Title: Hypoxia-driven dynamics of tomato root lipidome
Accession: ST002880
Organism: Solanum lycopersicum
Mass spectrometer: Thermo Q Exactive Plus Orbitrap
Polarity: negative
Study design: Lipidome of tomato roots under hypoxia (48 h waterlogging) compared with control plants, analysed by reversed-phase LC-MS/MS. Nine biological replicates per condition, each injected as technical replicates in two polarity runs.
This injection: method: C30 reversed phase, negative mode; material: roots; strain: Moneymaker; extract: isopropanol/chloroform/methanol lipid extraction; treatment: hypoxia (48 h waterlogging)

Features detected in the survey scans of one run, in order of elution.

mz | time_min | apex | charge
677.552 | 24.03 | 6.7e4 | -
144.866 | 24.03 | 5.6e4 | -
527.467 | 24.03 | 5.5e4 | -
112.945 | 24.06 | 2.3e5 | -
248.960 | 24.06 | 1.9e5 | -
342.855 | 24.06 | 1.9e5 | -
336.856 | 24.06 | 1.8e5 | -
259.901 | 24.06 | 1.8e5 | -
162.892 | 24.06 | 1.6e5 | -
199.850 | 24.06 | 1.4e5 | -
334.855 | 24.06 | 1.4e5 | -
210.916 | 24.06 | 1.3e5 | -
119.923 | 24.06 | 1.3e5 | -
115.923 | 24.06 | 1.1e5 | -
184.889 | 24.06 | 1.0e5 | -
330.857 | 24.06 | 9.0e4 | -
214.909 | 24.06 | 8.0e4 | -
198.864 | 24.06 | 7.5e4 | -
161.893 | 24.06 | 7.3e4 | -
343.853 | 24.06 | 6.8e4 | -
186.887 | 24.06 | 6.1e4 | -
134.926 | 24.06 | 6.0e4 | -
112.981 | 24.09 | 2.3e5 | -
228.905 | 24.09 | 1.8e5 | -
115.959 | 24.09 | 1.1e5 | -
335.856 | 24.09 | 9.5e4 | -
280.898 | 24.09 | 7.3e4 | -
158.892 | 24.09 | 6.5e4 | -
113.023 | 24.11 | 2.7e5 | -
239.060 | 24.11 | 1.3e5 | -
158.982 | 24.11 | 1.0e5 | -
313.079 | 24.11 | 1.0e5 | -
159.039 | 24.11 | 9.2e4 | -
340.860 | 24.11 | 8.3e4 | -
222.030 | 24.11 | 8.1e4 | -
112.998 | 24.11 | 7.4e4 | -
299.919 | 24.11 | 6.7e4 | -
116.968 | 24.11 | 6.7e4 | -
257.908 | 24.11 | 6.2e4 | -
415.224 | 24.14 | 2.0e5 | 1
